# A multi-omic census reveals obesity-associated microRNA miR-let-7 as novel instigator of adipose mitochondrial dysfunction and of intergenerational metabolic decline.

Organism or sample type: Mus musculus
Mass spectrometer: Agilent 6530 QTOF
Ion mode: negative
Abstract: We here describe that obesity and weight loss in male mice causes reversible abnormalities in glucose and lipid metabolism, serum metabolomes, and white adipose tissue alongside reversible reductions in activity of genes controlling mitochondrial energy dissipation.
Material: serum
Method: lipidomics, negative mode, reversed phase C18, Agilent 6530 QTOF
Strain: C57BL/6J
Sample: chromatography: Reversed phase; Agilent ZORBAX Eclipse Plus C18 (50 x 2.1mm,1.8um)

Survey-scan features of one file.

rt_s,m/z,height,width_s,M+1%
6,219.007,1.5e3,3,-
7,305.215,1.1e3,6,-
9,195.084,1.5e3,9,-
11,146.968,1.9e3,5,-
11,306.030,1.4e3,6,-
12,475.209,1.3e3,9,-
12,292.024,1.2e3,7,-
12,253.030,1.3e3,8,-
13,256.236,1.5e3,6,-
13,423.140,1.3e3,5,-
13,134.865,1.2e3,12,-
13,448.178,1.1e3,3,-
13,221.009,1.5e3,3,-
14,440.995,1.2e3,3,-
14,234.978,1.2e3,7,-
14,282.252,1.1e3,11,-
15,455.102,1.5e3,3,-
15,219.004,1.3e3,8,-
18,1040.036,1.3e3,18,-
26,1023.976,3.1e3,12,-
29,249.964,1.1e3,18,-
38,656.883,2.9e3,28,-
38,928.830,1.6e3,15,-
45,1040.033,1.3e3,16,-
45,374.994,2.5e3,25,-
45,454.119,1.4e3,5,-
45,340.126,1.2e3,2,-
46,421.157,2.6e3,7,-
46,132.868,1.7e3,5,-
46,538.996,1.5e3,6,-
46,400.147,1.5e3,4,-
46,627.016,1.4e3,5,-
46,121.031,2.2e3,5,-
46,197.050,1.8e3,4,-
46,607.356,1.8e3,3,-
46,939.585,1.4e3,3,60
46,376.107,1.3e3,3,-
47,871.517,2.8e3,3,62
47,501.300,2.8e3,4,-
47,224.025,2.4e3,4,-
47,169.123,2.4e3,3,-
47,563.333,2.2e3,3,-
47,218.933,2.1e3,6,-
47,453.285,2.1e3,3,-
47,373.167,1.9e3,3,-
47,257.177,1.9e3,3,-
47,193.121,1.7e3,3,-
47,403.210,1.6e3,4,-
47,429.299,1.6e3,4,-
47,209.004,1.3e3,5,-
47,447.235,1.2e3,3,-
47,311.172,1.2e3,5,-
47,215.034,3.2e3,6,-
47,391.286,2.2e3,4,31
47,134.866,2.0e3,5,-
47,620.300,2.0e3,5,-
47,138.021,1.3e3,5,-
47,227.203,1.2e3,5,-
47,146.974,1.2e3,4,-
47,821.488,1.1e3,4,-
48,143.024,2.8e3,7,-
48,269.215,1.9e3,3,-
48,983.010,1.3e3,2,-
48,293.050,2.9e3,5,-
48,283.262,1.9e3,10,-
48,377.226,1.7e3,4,-
48,698.316,1.6e3,4,40
48,421.234,1.5e3,4,-
48,223.140,1.4e3,4,-
48,433.218,1.4e3,4,-
48,171.098,1.2e3,4,-
48,300.008,1.2e3,5,-
48,415.304,1.1e3,6,-
49,543.354,2.8e3,5,44
49,326.183,2.3e3,4,-
49,324.186,1.8e3,3,-
49,221.018,1.7e3,5,-
49,183.138,1.6e3,3,-
49,279.234,1.6e3,4,-
49,777.462,1.5e3,3,-
49,315.253,1.4e3,3,-
49,456.997,1.4e3,5,-
49,499.324,1.3e3,5,-
49,621.318,1.2e3,3,-
49,401.133,1.2e3,5,-
49,197.964,2.4e3,13,-
49,377.156,2.4e3,3,-
49,405.191,1.9e3,4,-
49,101.001,1.7e3,2,-
49,292.031,1.5e3,4,-
49,256.236,1.5e3,5,-
49,150.999,1.5e3,6,-
49,219.006,1.3e3,4,-
50,155.003,1.9e3,5,-
50,608.311,1.5e3,2,-
50,503.310,1.4e3,3,-
50,733.437,1.7e3,2,-
50,306.028,1.5e3,6,-
51,689.415,1.6e3,4,-
51,1214.184,1.6e3,6,-
52,337.208,2.6e3,8,-
52,1186.148,2.6e3,5,-
52,1198.186,1.5e3,6,-
52,1226.218,1.4e3,6,-
53,1051.951,2.4e3,5,-
53,1031.974,1.4e3,4,-
53,1116.140,2.0e3,3,-
53,1092.139,1.8e3,3,-
54,570.337,1.9e3,3,-
54,645.383,1.6e3,8,-
55,381.235,2.5e3,6,-
55,449.003,1.2e3,4,-
55,253.142,2.8e3,9,-
55,267.195,2.2e3,6,-
55,601.350,2.0e3,9,-
55,353.213,2.0e3,6,-
55,417.035,1.4e3,8,-
55,172.142,1.2e3,4,-
55,347.149,1.2e3,3,-
56,545.015,2.2e3,17,-
56,215.039,1.9e3,8,-
56,349.200,1.6e3,3,-
56,425.258,1.6e3,3,-
56,538.998,1.5e3,9,-
56,551.032,1.3e3,5,-
56,231.048,1.2e3,2,-
56,116.973,3.0e3,10,-
56,401.135,2.0e3,6,-
56,293.050,1.8e3,6,-
56,197.048,1.5e3,5,-
56,478.986,1.4e3,8,-
56,359.184,1.4e3,4,-
56,539.319,1.3e3,7,-
56,311.170,1.2e3,3,-
56,710.328,1.1e3,4,-
56,118.970,1.1e3,2,-
56,524.317,1.1e3,4,-
57,388.255,3.1e3,4,-
57,341.112,2.8e3,9,-
57,469.029,2.7e3,15,-
57,375.181,2.5e3,16,-
57,340.125,2.2e3,18,-
57,422.138,1.7e3,12,-
57,777.492,1.7e3,8,-
57,255.012,1.5e3,8,-
57,359.002,1.2e3,7,-
57,610.352,1.2e3,5,-
57,474.266,1.2e3,8,-
57,185.045,1.2e3,4,-
57,376.101,1.1e3,3,-
57,609.357,2.8e3,7,-
57,373.011,2.3e3,10,-
58,335.034,2.8e3,11,-
58,151.000,2.5e3,12,-
58,217.121,2.1e3,10,-
58,509.290,1.4e3,7,-
58,674.410,1.2e3,6,-
58,329.018,1.2e3,13,-
58,447.033,1.2e3,6,-
58,225.150,1.2e3,6,-
58,480.296,1.1e3,6,-
58,490.277,1.1e3,3,-
58,608.358,2.9e3,9,-
58,172.032,2.6e3,21,-
58,450.263,2.4e3,5,-
58,221.021,2.3e3,14,-
58,556.312,2.0e3,4,-
58,824.358,1.5e3,12,-
58,496.294,1.3e3,6,-
58,365.033,1.3e3,9,-
58,900.340,1.3e3,11,-
58,382.013,1.2e3,12,-
59,101.006,2.6e3,5,-
59,276.993,2.6e3,12,-
59,630.387,2.6e3,7,-
59,306.026,2.3e3,20,-
59,753.188,2.3e3,6,34
59,633.396,2.0e3,2,-
59,587.260,1.7e3,3,-
59,598.343,1.5e3,10,-
59,169.014,1.3e3,13,-
59,235.169,2.6e3,8,-
59,283.033,2.5e3,15,-
59,530.323,1.7e3,9,-
59,495.294,1.4e3,7,-
59,461.259,1.2e3,10,-
60,818.338,2.2e3,10,-
60,733.464,2.2e3,6,-
60,209.005,2.1e3,16,-
60,181.009,2.0e3,25,-
60,570.318,1.9e3,7,-
60,337.218,1.5e3,2,-
60,233.028,1.4e3,5,-
60,431.194,1.4e3,4,-
60,180.973,1.4e3,7,-
60,600.342,1.2e3,4,-
60,209.154,2.8e3,5,-
60,336.182,2.0e3,7,-
60,565.327,1.5e3,3,-
60,203.029,1.5e3,9,-
60,571.325,1.3e3,8,-
60,447.215,1.3e3,7,-
60,766.352,1.3e3,5,55
60,380.249,1.2e3,5,-
60,709.418,1.2e3,8,-
61,475.217,2.7e3,11,-
61,227.201,1.3e3,11,-
61,186.039,1.3e3,25,-
61,533.290,1.2e3,11,-
61,646.350,1.1e3,3,-
61,568.330,3.3e3,9,51
61,563.330,2.5e3,9,-
61,451.270,1.6e3,9,-
61,159.979,1.4e3,10,-
61,510.303,1.2e3,8,-
61,762.438,1.2e3,6,-
61,241.214,1.1e3,3,-
61,844.449,1.1e3,6,-
62,665.397,1.1e3,2,-
62,294.180,2.2e3,10,-
62,599.354,2.0e3,6,-
62,689.431,2.0e3,8,-
62,743.358,1.7e3,11,-
62,300.010,1.7e3,9,-
62,565.329,1.6e3,12,-
62,459.253,1.4e3,7,-
62,817.202,1.3e3,8,-
63,564.329,2.4e3,12,-
63,185.155,1.8e3,11,-
63,311.169,1.3e3,9,-
63,455.243,1.2e3,6,-
63,506.276,1.2e3,6,-
63,647.358,1.1e3,4,-
63,1179.679,2.7e3,6,65
63,155.002,2.6e3,39,-
63,221.024,2.5e3,5,-
63,303.159,2.3e3,12,-
63,638.363,1.9e3,9,-
63,212.099,1.8e3,7,-
63,1261.679,1.6e3,8,53
63,1204.681,1.1e3,9,-
64,292.026,2.4e3,9,-
64,573.339,1.6e3,8,-
64,1617.006,1.3e3,4,78
64,223.139,1.3e3,5,-
64,183.009,1.3e3,8,-
64,1641.008,1.1e3,4,94
64,529.317,2.4e3,6,-
64,425.235,2.2e3,5,-
64,760.336,2.1e3,10,-
64,718.415,1.8e3,3,-
64,800.424,1.4e3,5,49
64,128.034,1.4e3,6,-
64,774.442,1.3e3,8,-
64,1169.676,1.3e3,8,79
64,236.975,1.2e3,11,-
64,995.606,1.1e3,10,56
65,528.308,2.9e3,11,-
65,583.299,1.8e3,5,-
65,1203.678,1.6e3,8,-
65,295.219,1.4e3,3,-
65,1043.608,1.4e3,5,43
65,1019.609,1.3e3,10,61
65,608.344,1.8e3,4,-
65,337.227,1.7e3,10,-
65,135.031,1.7e3,17,-
66,299.258,2.7e3,5,-
66,645.406,2.3e3,6,-
66,766.357,1.5e3,10,-
66,335.220,1.4e3,6,-
66,361.164,1.3e3,3,-
66,219.005,1.3e3,10,-
66,784.336,1.1e3,10,-
67,195.083,2.4e3,20,-
67,730.416,1.9e3,8,52
67,280.159,1.3e3,6,-
67,220.082,1.3e3,8,-
67,161.047,1.2e3,12,-
67,646.390,1.1e3,4,-
67,674.389,2.9e3,7,-
67,559.291,2.3e3,11,-
67,276.992,2.1e3,3,-
67,353.208,2.0e3,14,-
67,675.412,1.7e3,4,-
67,133.033,1.6e3,13,-
67,212.102,1.5e3,9,-
67,469.028,1.3e3,4,-
67,397.234,1.2e3,10,-
67,449.153,1.1e3,29,-
68,756.394,2.5e3,5,52
68,674.393,2.3e3,10,-
68,375.190,1.9e3,3,-
68,121.033,1.9e3,44,-
68,686.371,1.8e3,6,-
68,203.031,1.4e3,10,-
68,233.025,1.2e3,3,-
68,433.230,1.1e3,4,-
68,400.147,3.2e3,107,-
68,389.289,2.6e3,64,-
68,475.238,2.5e3,6,-
68,225.009,2.3e3,14,-
68,511.307,1.7e3,7,44
68,519.289,1.7e3,4,-
68,453.279,1.4e3,4,-
68,173.082,1.1e3,4,-
69,352.214,1.9e3,29,-
69,431.202,1.3e3,5,-
69,1155.677,1.3e3,7,49
69,325.185,1.1e3,6,-
70,601.375,2.5e3,7,-
70,794.340,2.5e3,10,-
70,294.182,1.7e3,8,-
70,800.371,1.4e3,2,-
70,239.127,1.3e3,4,-
70,1100.695,1.2e3,8,-
70,600.346,1.1e3,4,-
70,303.154,1.1e3,6,-
70,283.263,2.2e3,38,-
70,612.322,1.5e3,14,-
71,301.003,3.2e3,30,-
71,113.072,2.8e3,5,-
71,303.001,1.7e3,28,-
71,387.185,1.3e3,6,-
71,541.333,1.3e3,9,-
71,1289.669,1.1e3,6,-
71,435.254,1.6e3,4,39
71,592.304,1.5e3,8,-
71,609.333,1.5e3,7,-
71,652.331,1.2e3,8,-
72,1213.683,2.6e3,7,61
72,335.206,1.4e3,4,-
72,1295.684,1.4e3,7,56
72,1627.012,1.3e3,5,108
72,753.189,1.1e3,14,-
72,584.349,3.2e3,8,42
72,532.305,2.3e3,9,-
72,1207.666,2.2e3,6,70
72,531.330,2.2e3,5,-
72,473.255,1.3e3,3,-
72,687.393,1.2e3,9,-
72,795.339,1.2e3,10,-
72,527.303,1.1e3,5,-
73,502.291,3.1e3,16,51
73,515.267,1.6e3,6,-
73,236.973,1.5e3,17,-
73,435.249,1.4e3,12,-
73,467.285,1.3e3,9,-
73,447.208,1.2e3,10,-
73,761.451,1.1e3,9,-
73,221.019,2.0e3,7,-
73,1571.024,1.6e3,5,78
74,441.265,2.1e3,9,-
74,337.233,1.5e3,16,-
74,558.345,2.8e3,4,-
74,240.976,1.9e3,30,-
75,1594.015,3.1e3,6,53
75,947.608,2.0e3,5,-
75,686.379,1.9e3,9,-
75,800.357,1.8e3,9,-
75,1157.695,1.7e3,8,60
75,876.341,1.5e3,10,45
76,317.171,1.4e3,6,-
76,225.179,1.4e3,12,-
76,212.099,1.2e3,9,-
76,365.031,1.1e3,8,-
76,197.050,2.5e3,28,-
76,195.087,1.8e3,21,-
76,558.336,1.6e3,9,-
76,669.347,1.6e3,3,41
76,717.421,1.5e3,13,-
76,948.612,1.1e3,3,-
76,202.034,1.1e3,7,-
77,475.220,1.9e3,2,-
77,377.230,1.4e3,10,-
77,616.287,1.3e3,6,-
77,511.298,1.1e3,4,-
77,269.089,2.2e3,14,-
77,247.171,1.8e3,7,-
77,397.234,1.6e3,9,-
77,325.184,1.4e3,15,-
78,387.200,1.9e3,5,-
78,413.272,1.5e3,7,-
78,401.138,1.4e3,9,-
78,365.267,1.2e3,4,-
78,292.030,2.8e3,12,-
78,294.179,1.5e3,15,-
79,138.021,1.6e3,90,-
79,267.091,1.4e3,4,-
79,566.346,1.4e3,6,-
79,598.370,1.1e3,3,-
79,287.994,1.1e3,7,-
79,300.009,1.7e3,50,-
79,283.036,1.6e3,14,-
80,225.006,2.3e3,12,-
80,363.179,2.0e3,4,-
80,820.356,2.0e3,9,-
80,569.338,1.8e3,6,-
80,219.005,1.6e3,7,-
80,560.307,1.1e3,6,-
80,211.170,3.2e3,7,-
